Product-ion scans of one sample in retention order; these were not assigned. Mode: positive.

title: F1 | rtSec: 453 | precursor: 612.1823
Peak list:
313.2690, 0.15
314.2763, 0.13
338.2753, 0.14
339.2874, 0.16
340.2915, 0.12
355.0693, 0.14
357.0688, 0.19
576.5104, 0.24
577.5145, 0.67
612.1833, 1.00

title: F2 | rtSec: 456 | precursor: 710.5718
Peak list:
365.3040, 0.58
389.3111, 0.16
496.2805, 0.14
497.2732, 0.12
553.3365, 0.18
609.3927, 0.30
664.4476, 0.22
665.4638, 1.00
669.4659, 0.31
693.5432, 0.40

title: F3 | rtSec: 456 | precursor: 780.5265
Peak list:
294.3167, 0.05
307.3005, 0.06
389.3064, 1.00
390.2806, 0.05
391.3224, 0.11
392.2941, 0.68
417.3363, 0.05
512.3164, 0.12
639.5733, 0.53
762.5835, 0.07

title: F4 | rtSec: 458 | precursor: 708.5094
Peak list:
439.2063, 0.02
495.2659, 0.15
551.3261, 0.17
567.5578, 0.02
567.5877, 0.01
607.3942, 0.24
663.4534, 0.53
708.5120, 1.00

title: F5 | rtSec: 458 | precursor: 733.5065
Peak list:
339.2884, 0.43
340.2927, 1.00
341.2946, 0.86
342.2977, 0.38
392.2871, 0.18
393.2975, 0.44
394.2971, 0.46
395.3036, 0.18
592.5665, 0.55
733.5156, 0.33

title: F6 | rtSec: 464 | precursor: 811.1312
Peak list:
184.0739, 0.13
264.2678, 0.20
265.2712, 0.18
618.6121, 0.11
627.5856, 0.10
629.6093, 0.13
630.6141, 1.00
648.6293, 0.74
649.6277, 0.17
751.6005, 0.12

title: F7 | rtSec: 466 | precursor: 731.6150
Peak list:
307.3014, 0.05
308.3013, 0.07
339.2909, 1.00
340.2944, 0.99
392.2945, 0.57
393.2977, 0.56
462.2992, 0.06
463.3021, 0.08
590.5617, 0.57
713.5673, 0.09

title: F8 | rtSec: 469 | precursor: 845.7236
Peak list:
184.0723, 0.41
185.0748, 0.10
630.6065, 0.17
648.6124, 0.08
648.6398, 0.09
660.6007, 0.71
769.6595, 0.08
787.6699, 1.00
810.6763, 0.71
828.6820, 0.40

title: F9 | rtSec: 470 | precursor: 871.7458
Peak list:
184.0727, 0.10
632.6289, 0.03
686.6127, 0.07
766.6630, 0.07
784.6639, 0.04
795.6842, 0.09
813.6867, 0.70
836.6973, 0.03
854.7017, 0.02
871.7464, 1.00

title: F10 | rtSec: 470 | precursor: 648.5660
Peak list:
252.2691, 0.05
264.2679, 0.53
282.2779, 0.07
327.2896, 0.04
600.6096, 0.03
612.6078, 0.11
630.6194, 1.00
631.5333, 0.02

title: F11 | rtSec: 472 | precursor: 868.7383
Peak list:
59.0630, 0.03
264.2688, 0.03
612.6052, 0.03
630.6187, 0.14
648.6312, 0.02
792.6729, 0.31
810.6812, 0.10
865.9546, 0.01
868.7360, 1.00

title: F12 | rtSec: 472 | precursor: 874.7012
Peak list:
184.0729, 0.10
689.6449, 0.84
816.6519, 1.00

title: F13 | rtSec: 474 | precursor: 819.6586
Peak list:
184.0723, 0.21
185.0767, 0.07
186.0778, 0.07
622.6157, 0.39
634.5857, 0.03
640.6256, 0.98
761.5975, 0.05
802.6799, 1.00

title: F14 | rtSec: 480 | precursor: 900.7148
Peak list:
184.0726, 0.08
715.6609, 0.12
842.6663, 1.00
900.7125, 0.44

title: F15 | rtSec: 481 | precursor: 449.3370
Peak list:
59.0625, 1.00
59.0833, 0.05

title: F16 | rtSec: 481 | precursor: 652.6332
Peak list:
264.2706, 0.08
353.2735, 0.03
355.2834, 0.09
379.2891, 0.07
381.3035, 0.12
407.3189, 0.08
547.4736, 0.12
575.5015, 0.04
616.6060, 0.09
634.6337, 1.00

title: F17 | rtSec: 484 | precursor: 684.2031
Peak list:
147.0649, 0.01
207.0317, 0.03
221.0850, 0.04
267.0001, 0.02
281.0524, 0.03
341.0196, 0.17
355.0717, 0.10
400.9885, 0.02
429.0880, 0.28
684.2026, 1.00

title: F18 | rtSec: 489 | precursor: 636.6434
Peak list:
252.2690, 0.04
264.2671, 0.39
282.2807, 0.05
588.5941, 0.02
600.6155, 0.09
618.6171, 1.00

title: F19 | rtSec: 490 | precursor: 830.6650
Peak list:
184.0727, 0.15
264.2689, 0.07
265.2717, 0.07
631.6221, 0.09
632.6268, 0.26
649.6322, 0.11
650.6374, 0.34
668.6530, 0.10
812.6888, 0.93
830.6750, 1.00

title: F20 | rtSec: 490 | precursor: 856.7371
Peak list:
184.0736, 0.93
264.2710, 0.07
618.6167, 0.14
658.6411, 0.21
659.5974, 0.11
676.6557, 0.29
780.6672, 0.32
796.5579, 0.12
798.6877, 0.11
838.7032, 1.00

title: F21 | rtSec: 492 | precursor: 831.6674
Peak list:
184.0730, 0.08
264.2688, 0.05
265.2728, 0.06
631.6207, 0.08
632.6260, 0.09
633.6293, 0.19
649.6348, 0.09
650.6348, 0.11
651.6395, 0.23
813.6938, 1.00

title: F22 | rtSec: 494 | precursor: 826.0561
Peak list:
262.2516, 0.08
263.2502, 0.07
264.2765, 0.05
626.6168, 0.09
627.6155, 0.06
627.6439, 0.06
645.6332, 0.35
663.6600, 0.05
664.6744, 0.11
807.6883, 1.00

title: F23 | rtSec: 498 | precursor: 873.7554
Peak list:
184.0731, 0.26
185.0760, 0.04
186.0765, 0.02
635.6484, 0.02
687.6334, 0.02
688.6306, 0.29
797.6964, 0.09
815.7021, 1.00
838.7181, 0.02
856.7214, 0.03

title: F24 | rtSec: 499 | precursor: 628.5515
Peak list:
355.2860, 0.58
383.3161, 0.27
411.3461, 0.15
411.3638, 0.08
523.4704, 0.22
523.4871, 0.15
551.5918, 0.06
593.5444, 0.09
611.4592, 0.10
628.5557, 1.00

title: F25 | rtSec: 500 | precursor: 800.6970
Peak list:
184.0750, 0.04
284.2969, 0.03
354.3831, 0.02
602.6065, 0.04
620.6332, 0.62
638.6475, 0.90
659.6113, 0.04
782.6600, 0.11
794.6791, 0.06
800.6870, 1.00

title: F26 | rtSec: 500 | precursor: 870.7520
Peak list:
59.0633, 0.08
124.9992, 0.04
184.0727, 1.00
264.2688, 0.09
614.6241, 0.08
632.6355, 0.35
650.6442, 0.06
794.6893, 0.83
812.6976, 0.24
867.9204, 0.13

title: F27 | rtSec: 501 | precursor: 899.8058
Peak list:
88.1128, 0.03
264.2696, 0.04
508.5452, 0.03
509.5442, 0.05
614.6198, 0.03
632.6361, 0.17
650.6534, 0.03
794.6884, 0.50
812.7016, 0.25
899.8008, 1.00

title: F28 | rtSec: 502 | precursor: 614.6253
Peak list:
264.2691, 0.34
313.2743, 0.44
327.2887, 0.05
341.3062, 0.46
579.5354, 1.00
597.5503, 0.06

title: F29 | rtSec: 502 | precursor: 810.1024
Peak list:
264.2685, 0.66
282.2872, 0.21
419.3547, 1.00
630.6166, 0.94
630.6429, 0.26
632.6263, 0.26
648.6313, 0.38
669.6196, 0.41
792.6489, 0.24
792.7076, 0.28

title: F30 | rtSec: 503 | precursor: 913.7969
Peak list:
102.1290, 0.07
632.6336, 0.07
650.6495, 0.15
794.6853, 0.15
796.6820, 0.06
812.6987, 0.57
814.7290, 0.04
844.6835, 0.06
855.7175, 0.05
913.8038, 1.00

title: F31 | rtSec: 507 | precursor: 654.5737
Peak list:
285.2963, 0.04
369.3858, 0.04
381.3000, 0.23
383.3175, 0.17
409.3392, 0.03
549.4840, 0.17
618.6337, 0.04
619.5908, 0.05
636.6520, 1.00
654.5689, 0.60

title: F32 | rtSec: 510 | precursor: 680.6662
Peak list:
381.2987, 0.03
383.3139, 0.22
407.3154, 0.32
409.3287, 0.05
495.2623, 0.19
551.3315, 0.23
575.5009, 0.31
607.3906, 0.33
663.4551, 1.00
680.6623, 0.10

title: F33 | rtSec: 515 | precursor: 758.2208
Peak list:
184.0730, 0.03
221.0833, 0.02
281.0526, 0.16
341.0177, 0.06
355.0705, 0.04
367.3241, 0.02
415.0386, 0.06
429.0906, 0.09
503.1100, 0.10
758.2208, 1.00

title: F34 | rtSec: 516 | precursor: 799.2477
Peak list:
59.0611, 0.38
184.0748, 0.38
279.1513, 0.42
391.2732, 0.63
391.2954, 0.59
392.2888, 1.00
619.6123, 0.57
780.6800, 0.29
781.6649, 0.85
781.6987, 0.52

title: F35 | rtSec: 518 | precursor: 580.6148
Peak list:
59.0626, 0.17
268.3023, 0.07
301.1405, 0.82
302.1445, 0.71
522.5623, 1.00
545.5601, 0.08
548.5803, 0.37
562.6353, 0.12
563.5544, 0.07
563.5762, 0.08

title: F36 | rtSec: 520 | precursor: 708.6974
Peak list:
59.0624, 0.06
607.3912, 0.02
650.6310, 0.03
650.6794, 0.12
663.4544, 0.14
672.6573, 0.06
690.6769, 0.08
690.7078, 0.03
691.4708, 0.05
708.6933, 1.00

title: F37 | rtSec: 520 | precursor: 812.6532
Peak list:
264.2687, 0.07
390.2779, 0.07
392.2898, 0.08
421.3674, 0.16
423.3828, 0.15
614.6214, 0.03
632.6328, 0.14
671.6339, 0.12
794.6849, 0.30
812.6604, 1.00

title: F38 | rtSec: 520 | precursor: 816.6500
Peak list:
184.0728, 0.34
185.0767, 0.04
631.5643, 0.03
636.6545, 0.04
654.6685, 0.07
675.6293, 1.00

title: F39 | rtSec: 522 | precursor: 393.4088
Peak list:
71.0923, 0.04
149.0231, 0.59
150.0269, 0.59
151.0273, 0.37
167.0334, 0.09
168.0371, 0.11
169.0425, 0.07
281.1649, 0.09
376.2650, 0.08
393.4107, 1.00

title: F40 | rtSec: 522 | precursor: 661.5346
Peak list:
292.2954, 0.03
292.3132, 0.01
293.3079, 0.03
301.1487, 0.05
439.3824, 0.01
495.4524, 0.02
626.4173, 0.02
643.6033, 0.01
643.6561, 0.05
661.5410, 1.00

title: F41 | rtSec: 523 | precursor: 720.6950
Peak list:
423.3582, 0.06
465.3993, 0.07
579.5275, 0.20
605.5504, 1.00
662.6832, 0.22
685.6006, 0.08
703.4806, 0.05
703.5380, 0.07
703.6050, 0.10
720.6923, 0.76

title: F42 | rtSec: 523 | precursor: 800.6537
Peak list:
522.5606, 0.07
522.5894, 0.09
602.5798, 0.18
620.5950, 0.13
620.6182, 0.07
659.6000, 0.11
741.4651, 0.06
782.6519, 0.40
782.6917, 0.06
800.6559, 1.00

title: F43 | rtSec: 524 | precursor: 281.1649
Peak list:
121.0278, 0.03
122.0321, 0.03
123.0360, 0.04
149.0227, 0.62
150.0265, 0.83
151.0277, 1.00
205.0868, 0.04
206.0900, 0.07
207.0926, 0.20
281.1676, 0.21

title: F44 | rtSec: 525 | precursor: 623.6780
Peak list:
88.1133, 0.13
284.2930, 0.02
536.5760, 1.00
565.6067, 0.04
605.5904, 0.03
605.6312, 0.07
623.6717, 0.71

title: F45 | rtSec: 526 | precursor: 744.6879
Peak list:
308.2948, 0.02
339.2939, 0.02
354.4082, 1.00
603.5383, 0.12
629.5583, 0.05
744.6908, 0.11

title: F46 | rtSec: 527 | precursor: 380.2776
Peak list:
60.0821, 0.04
102.1281, 1.00
149.0243, 0.07
279.1597, 0.02
279.1739, 0.02
338.9680, 0.03

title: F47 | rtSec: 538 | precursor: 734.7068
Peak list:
184.0734, 1.00
265.2524, 0.08
407.3132, 0.12
435.3497, 0.65
437.3632, 0.69
491.4246, 0.07
547.4782, 0.08
601.5201, 0.79
629.5590, 0.18
717.6055, 0.15

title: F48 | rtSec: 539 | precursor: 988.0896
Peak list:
184.0748, 0.05
354.4090, 0.10
452.5178, 1.00
872.7101, 0.63
873.7062, 0.02
899.7299, 0.06
899.7650, 0.03
900.7328, 0.28
988.0884, 0.31

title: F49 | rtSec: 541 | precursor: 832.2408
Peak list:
184.0738, 0.03
221.0824, 0.03
281.0522, 0.06
341.0250, 0.02
355.0685, 0.20
429.0915, 0.03
503.1089, 0.03
690.6467, 0.23
691.6550, 0.30
832.2372, 1.00

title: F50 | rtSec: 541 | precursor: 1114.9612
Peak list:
452.5191, 1.00
1114.9639, 0.57

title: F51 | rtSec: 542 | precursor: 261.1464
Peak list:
98.9756, 1.00
99.9778, 0.19
140.0131, 0.18
140.9977, 0.35
142.0311, 0.22
159.0036, 0.16
160.0024, 0.14
201.0096, 0.21
244.1966, 0.12
261.1473, 0.24

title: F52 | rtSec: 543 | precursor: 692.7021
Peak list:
59.0620, 0.06
301.1413, 0.15
302.1412, 0.12
413.2661, 0.28
413.4562, 0.04
414.2698, 0.45
577.5228, 0.78
634.6542, 0.04
675.6537, 0.05
692.7067, 1.00

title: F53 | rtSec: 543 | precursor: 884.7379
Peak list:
184.0729, 0.62
686.6783, 0.16
704.6935, 0.16
743.7026, 0.10
797.5484, 0.08
836.6272, 0.09
866.7477, 0.57
872.7127, 0.54
873.7181, 1.00
874.7155, 0.48

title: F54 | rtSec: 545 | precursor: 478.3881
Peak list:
88.1126, 1.00
478.3891, 0.91

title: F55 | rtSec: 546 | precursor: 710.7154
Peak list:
88.1117, 0.12
411.3415, 0.12
437.3590, 0.34
439.3769, 0.39
465.3909, 0.39
493.4280, 0.17
521.4561, 0.32
549.4868, 0.16
675.6279, 0.17
710.7108, 1.00

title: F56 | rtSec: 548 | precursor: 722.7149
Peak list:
59.0634, 0.66
397.2810, 0.30
398.2794, 0.54
521.4410, 0.30
603.5374, 0.36
607.5566, 0.59
646.6502, 0.43
663.4670, 0.71
664.6761, 0.62
705.4866, 1.00

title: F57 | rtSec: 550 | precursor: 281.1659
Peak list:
121.0293, 0.04
122.0313, 0.03
123.0335, 0.05
149.0217, 0.61
150.0261, 0.83
151.0281, 1.00
205.0840, 0.04
206.0886, 0.08
207.0914, 0.20
281.1653, 0.26

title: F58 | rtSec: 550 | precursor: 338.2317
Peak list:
59.0631, 0.97
60.0623, 0.20
60.0824, 0.23
149.0170, 0.11
256.2614, 0.08
279.0920, 0.06
296.1862, 0.06
321.2618, 0.10
321.3171, 0.26
338.2322, 1.00

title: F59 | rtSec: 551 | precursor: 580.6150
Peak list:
301.1400, 1.00
302.1459, 0.90
517.4640, 0.04
534.6091, 0.07
548.5801, 0.13
563.5767, 0.03

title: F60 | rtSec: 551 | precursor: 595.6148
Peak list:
280.3031, 0.05
282.3185, 0.15
298.3117, 0.24
310.3112, 0.05
317.1197, 0.09
535.5640, 0.03
548.5800, 0.49
578.5807, 0.03
578.6105, 0.02
595.6164, 1.00

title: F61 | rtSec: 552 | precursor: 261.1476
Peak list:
98.9688, 0.13
99.9817, 0.53
159.0031, 0.50
159.0339, 0.22
201.0610, 1.00
215.0871, 0.39

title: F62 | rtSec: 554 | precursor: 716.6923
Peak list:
59.0631, 0.12
153.1390, 0.01
326.3857, 0.01
459.3334, 0.01
466.5220, 0.01
601.5194, 0.01
609.2675, 0.01
699.5933, 0.07
714.4135, 0.01
716.6949, 1.00

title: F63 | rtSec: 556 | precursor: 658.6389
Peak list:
360.3520, 0.15
640.6299, 1.00

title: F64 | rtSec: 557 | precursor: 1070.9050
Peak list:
413.2674, 1.00
414.2787, 0.04
607.3931, 0.03
663.4566, 0.11
663.4796, 0.04
679.6151, 0.02
680.4845, 0.02
680.6254, 0.97
988.8133, 0.04

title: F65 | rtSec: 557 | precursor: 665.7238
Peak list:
102.1290, 0.28
552.3383, 0.06
553.3348, 0.12
564.6099, 1.00
578.6224, 0.19
592.6470, 0.08
609.3962, 0.14
647.6510, 0.05
648.6668, 0.07
665.7289, 0.69

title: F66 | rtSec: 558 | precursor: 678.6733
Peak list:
264.2674, 0.07
361.3556, 0.06
362.3586, 0.07
395.3570, 0.06
591.6274, 0.14
641.6362, 0.07
642.6368, 0.06
643.6387, 1.00
660.6685, 0.30
678.6830, 0.36

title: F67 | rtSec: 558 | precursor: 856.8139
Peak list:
184.0724, 0.06
466.5359, 1.00
578.6260, 0.03
761.5097, 0.14
773.5495, 0.10
791.5474, 0.09
791.5785, 0.03
821.6191, 0.02

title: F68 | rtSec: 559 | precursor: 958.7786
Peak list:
184.0733, 0.05
301.1410, 0.06
663.4548, 0.03
680.6245, 0.20
900.7454, 1.00
958.7915, 0.45

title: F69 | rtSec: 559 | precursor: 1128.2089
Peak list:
466.5382, 0.14
564.6064, 1.00
579.6352, 0.15
580.6133, 0.06
592.6278, 0.04
606.6313, 0.16
665.6715, 0.11
799.1628, 0.03
836.8058, 0.05
900.7236, 0.26

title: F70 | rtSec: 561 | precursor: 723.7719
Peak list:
339.2907, 0.15
340.2915, 0.13
423.3825, 0.11
424.3892, 0.22
425.3990, 0.13
426.4040, 0.18
663.4528, 0.43
688.6301, 1.00
706.6508, 0.15
723.7623, 0.20

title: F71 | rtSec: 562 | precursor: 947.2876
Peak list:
59.0612, 0.05
382.4512, 0.03
383.4484, 0.03
680.6343, 0.02
862.6041, 0.02
863.6513, 0.08
888.7416, 0.03
922.7074, 0.02
922.7576, 0.04
947.2866, 1.00

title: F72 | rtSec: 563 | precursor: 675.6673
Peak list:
360.3528, 0.14
640.6313, 1.00
658.6425, 0.03
675.6676, 0.15

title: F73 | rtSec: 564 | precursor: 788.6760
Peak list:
184.0728, 1.00
489.3939, 0.11
491.4091, 0.20
493.4260, 0.13
517.4214, 0.18
545.4576, 0.09
547.4728, 0.15
573.4861, 0.16
601.5218, 0.12
603.5358, 0.77

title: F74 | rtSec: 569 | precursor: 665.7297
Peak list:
88.1124, 0.09
497.2734, 0.07
550.4840, 0.06
552.3351, 0.05
578.6282, 1.00
607.6654, 0.05
609.3927, 0.06
630.5450, 0.05
647.6072, 0.07
665.7226, 0.45

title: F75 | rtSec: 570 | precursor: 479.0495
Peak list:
88.1124, 1.00
89.1155, 0.20
356.0779, 0.02
377.0037, 0.03

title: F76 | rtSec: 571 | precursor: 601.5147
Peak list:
135.1190, 0.01
384.3213, 0.01
416.2630, 0.01
480.5528, 0.13
481.5564, 0.01
541.2852, 0.01
566.5084, 0.01
583.6184, 0.01
584.5076, 0.03
601.5222, 1.00

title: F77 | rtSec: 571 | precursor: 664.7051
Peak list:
440.2058, 0.24
495.2682, 0.29
496.2722, 0.73
551.3306, 0.20
552.3313, 0.82
606.6508, 0.19
608.3947, 1.00
629.5378, 0.34
646.6154, 0.19
664.6982, 0.81

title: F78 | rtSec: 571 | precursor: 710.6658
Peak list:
264.2688, 0.07
339.2921, 0.24
411.3856, 0.25
455.4330, 0.06
492.4537, 0.05
493.4532, 0.05
530.5292, 0.05
675.6307, 1.00
693.6512, 0.06
710.6694, 0.69

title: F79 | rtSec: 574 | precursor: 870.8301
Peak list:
184.0729, 0.03
480.5518, 1.00
592.6425, 0.22
870.8231, 0.07

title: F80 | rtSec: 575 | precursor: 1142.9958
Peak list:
480.5517, 1.00
1142.9987, 0.73

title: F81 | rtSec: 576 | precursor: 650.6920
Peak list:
59.0635, 0.14
592.6402, 1.00
650.6921, 0.89

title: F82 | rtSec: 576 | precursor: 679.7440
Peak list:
88.1136, 0.11
592.6398, 1.00
679.7446, 0.24

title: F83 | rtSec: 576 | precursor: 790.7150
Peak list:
491.4100, 0.35
493.4245, 0.53
519.4409, 1.00
545.4564, 0.29
547.4713, 0.63
573.4849, 0.34
575.5040, 0.23
601.5190, 0.17
605.5496, 0.57
773.6617, 0.15

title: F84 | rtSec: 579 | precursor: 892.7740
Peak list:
301.1398, 0.85
577.5193, 0.17
595.4713, 0.30
597.4864, 0.62
603.5329, 0.11
614.6174, 1.00
619.5293, 0.18
827.6555, 0.21
857.6998, 0.23
875.7102, 0.30

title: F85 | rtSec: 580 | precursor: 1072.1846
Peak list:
480.5484, 1.00
1053.8910, 0.05
1054.8937, 0.04
1072.1785, 0.30

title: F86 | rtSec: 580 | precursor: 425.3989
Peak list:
85.1021, 0.02
123.1163, 0.04
124.1185, 0.02
141.1266, 0.02
285.3349, 0.02
300.3264, 0.28
301.3296, 0.58
356.3929, 0.02
369.3728, 0.04
425.4006, 1.00

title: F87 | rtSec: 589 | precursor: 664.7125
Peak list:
284.2955, 0.07
440.2061, 0.07
495.2625, 0.11
496.2667, 0.23
552.3339, 0.23
606.6530, 0.52
608.3918, 0.26
629.6647, 0.08
647.6641, 0.11
664.7074, 1.00

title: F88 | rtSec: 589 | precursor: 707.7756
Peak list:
102.1289, 0.09
184.0716, 0.07
284.2827, 0.04
284.2999, 0.11
429.2373, 0.05
606.6588, 0.72
620.6701, 1.00
649.7145, 0.13
689.6722, 0.10
690.7179, 0.04

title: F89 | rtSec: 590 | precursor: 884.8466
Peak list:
59.0620, 0.03
184.0705, 0.04
494.5653, 1.00
537.4730, 0.04
606.6545, 0.02
606.6803, 0.03
799.6542, 0.03
824.6795, 0.03
849.7968, 0.05
867.7101, 0.03

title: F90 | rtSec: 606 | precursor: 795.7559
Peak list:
495.4400, 0.09
496.4453, 0.14
521.4587, 0.56
522.4612, 1.00
523.4729, 0.34
524.4761, 0.65
549.4895, 0.35
550.4931, 0.85
552.5061, 0.16
578.5287, 0.13

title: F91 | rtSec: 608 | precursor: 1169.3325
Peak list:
59.0643, 0.03
340.3794, 0.02
508.5988, 0.04
509.5605, 0.04
534.5868, 0.11
534.6158, 0.11
535.6035, 0.20
852.7289, 0.03
891.2911, 0.04
1169.3418, 1.00

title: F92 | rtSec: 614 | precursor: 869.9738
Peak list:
184.0694, 0.16
184.0764, 0.46
207.9963, 0.47
221.1646, 0.17
591.6736, 1.00
599.5053, 0.14
662.6025, 0.15
852.7175, 0.51

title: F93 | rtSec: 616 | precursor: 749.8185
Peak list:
102.1287, 0.22
284.2930, 0.02
648.7039, 0.89
662.7200, 0.25
676.6993, 0.02
691.7448, 0.03
732.7589, 0.08
749.8203, 1.00

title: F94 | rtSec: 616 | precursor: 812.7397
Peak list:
208.0012, 0.04
264.2684, 0.04
523.4683, 0.03
534.5995, 1.00
627.5288, 0.07
632.6326, 0.06
794.6834, 0.15
812.7369, 0.45

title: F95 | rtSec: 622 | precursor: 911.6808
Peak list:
606.8483, 0.34
607.8533, 0.53
608.8586, 0.47
609.8658, 0.41
610.8706, 0.32
611.8899, 0.21
612.8909, 0.14
853.7255, 0.59
906.7684, 0.05
911.6862, 1.00

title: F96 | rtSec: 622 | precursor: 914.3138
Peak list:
608.8600, 0.10
609.8681, 0.96
610.8748, 1.00
611.8800, 0.80
612.8860, 0.47
613.8929, 0.21
614.8986, 0.02

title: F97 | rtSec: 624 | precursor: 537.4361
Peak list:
284.3322, 0.46
285.3353, 0.37
535.9063, 1.00

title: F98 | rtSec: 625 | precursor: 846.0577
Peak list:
184.0723, 0.53
536.6163, 1.00
537.6185, 0.21
547.4937, 0.47
573.5054, 0.36
575.4940, 0.12
589.4946, 0.12
661.5991, 0.27
661.6305, 0.24
829.7484, 0.14

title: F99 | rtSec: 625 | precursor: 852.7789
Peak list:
551.5008, 0.05
552.5030, 0.04
553.5110, 0.08
554.5172, 0.05
555.5194, 0.05
577.5056, 0.12
578.5180, 0.12
579.5233, 0.14
580.5341, 0.07
852.7830, 1.00

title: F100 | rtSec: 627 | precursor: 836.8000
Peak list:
523.4746, 0.03
535.4737, 0.02
537.4880, 0.41
549.4875, 0.19
551.5055, 0.25
563.5045, 1.00
565.5164, 0.16
577.5203, 0.44
591.5367, 0.08
819.7471, 0.02

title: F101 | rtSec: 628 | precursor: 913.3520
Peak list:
607.8571, 0.09
608.8630, 0.86
609.8693, 1.00
610.8747, 0.85
611.8806, 0.61
612.8869, 0.35
613.8892, 0.15
614.8985, 0.03

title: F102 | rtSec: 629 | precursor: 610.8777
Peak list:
300.3317, 0.10
311.3018, 0.02
339.3035, 0.02
355.0785, 0.02
372.3971, 0.04
554.5980, 0.03
575.5048, 0.04
592.5682, 0.01
592.6151, 0.08
610.8739, 1.00

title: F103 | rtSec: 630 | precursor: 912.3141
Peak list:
606.8585, 0.02
607.8555, 0.16
608.8604, 0.21
609.8635, 0.20
610.8756, 0.15
611.8850, 0.09
612.8814, 0.05
613.8986, 0.03
905.7649, 0.03
912.3167, 1.00

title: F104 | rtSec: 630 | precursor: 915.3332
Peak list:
609.8710, 0.03
610.8741, 0.34
611.8825, 0.36
612.8881, 0.23
613.8923, 0.08
614.8989, 0.01
915.3381, 1.00

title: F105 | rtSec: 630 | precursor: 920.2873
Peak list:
613.8926, 0.32
614.8963, 0.87
615.9013, 1.00
616.9050, 0.05
917.4116, 0.02

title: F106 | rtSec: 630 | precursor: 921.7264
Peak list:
88.1132, 0.01
577.5334, 0.01
613.9061, 0.01
614.8929, 0.02
615.9005, 0.07
616.9041, 0.04
921.7382, 1.00

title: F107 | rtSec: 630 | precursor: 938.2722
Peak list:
617.5507, 0.05
632.9561, 0.03
853.7689, 0.03
855.7283, 0.05
855.7533, 0.03
856.7418, 0.14
879.7208, 0.04
880.7448, 0.01
923.3414, 0.13
938.2661, 1.00

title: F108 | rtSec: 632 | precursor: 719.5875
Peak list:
184.0802, 0.01
351.2340, 0.07
578.5200, 0.09
578.5410, 0.02
604.5074, 0.02
604.5373, 0.05
604.5639, 0.01
660.6971, 0.01
661.6934, 0.05
719.5794, 1.00

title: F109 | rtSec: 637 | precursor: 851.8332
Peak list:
549.4884, 0.03
550.4923, 0.06
551.5067, 0.22
552.5075, 0.50
577.5200, 0.52
578.5238, 1.00
579.5353, 0.02
580.5393, 0.04

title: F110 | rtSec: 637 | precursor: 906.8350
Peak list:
601.5261, 0.01
603.5350, 0.03
604.5375, 0.10
605.5426, 0.21
606.5458, 0.29
607.5509, 0.19
608.5597, 0.02
609.5639, 0.01
889.8107, 0.03
906.8332, 1.00

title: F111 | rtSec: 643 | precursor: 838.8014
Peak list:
537.4790, 0.15
551.5019, 1.00
565.5200, 0.93
579.5392, 0.52
655.6258, 0.10
761.4915, 0.08
761.5179, 0.12
773.5434, 0.17
779.6216, 0.13
791.5671, 0.11

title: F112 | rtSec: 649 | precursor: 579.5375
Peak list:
301.1413, 1.00
579.5355, 0.66

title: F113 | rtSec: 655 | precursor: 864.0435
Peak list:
563.5435, 0.45
564.5435, 0.79
577.5258, 0.11
578.5082, 0.05
578.5327, 0.12
589.5547, 0.38
590.5604, 1.00
592.5767, 0.08
618.5935, 0.05
846.8091, 0.24

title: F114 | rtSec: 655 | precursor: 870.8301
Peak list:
184.0737, 0.02
580.5359, 0.10
581.5432, 0.28
582.5439, 0.40
583.5507, 0.23
590.6581, 0.03
591.6656, 0.09
592.6686, 0.14
685.6257, 0.03
870.8326, 1.00

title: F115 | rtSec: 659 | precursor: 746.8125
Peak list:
184.0738, 0.05
284.2956, 0.05
339.2903, 0.01
340.3607, 0.05
590.6653, 0.01
605.5524, 0.11
631.5627, 0.02
700.7703, 0.05
729.7737, 0.01
746.8090, 1.00

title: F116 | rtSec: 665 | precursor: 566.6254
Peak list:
282.3155, 0.06
310.3476, 0.02
328.3581, 0.97
356.3883, 0.21
412.4519, 0.03
520.5826, 0.05
566.6266, 1.00

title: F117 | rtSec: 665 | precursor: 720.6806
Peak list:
184.0704, 0.04
233.2173, 0.04
369.3507, 1.00
579.5331, 0.16
579.5654, 0.08
605.5526, 0.99
661.5840, 0.11
685.7408, 0.05
703.7313, 0.05
720.6716, 0.37

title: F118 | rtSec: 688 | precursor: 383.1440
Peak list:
301.1408, 1.00
383.1452, 0.11

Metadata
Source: Mus musculus
Material: dorsal root ganglia
Treatment: control diet
Strain: C57BL/6
Time: 16 weeks of age
Data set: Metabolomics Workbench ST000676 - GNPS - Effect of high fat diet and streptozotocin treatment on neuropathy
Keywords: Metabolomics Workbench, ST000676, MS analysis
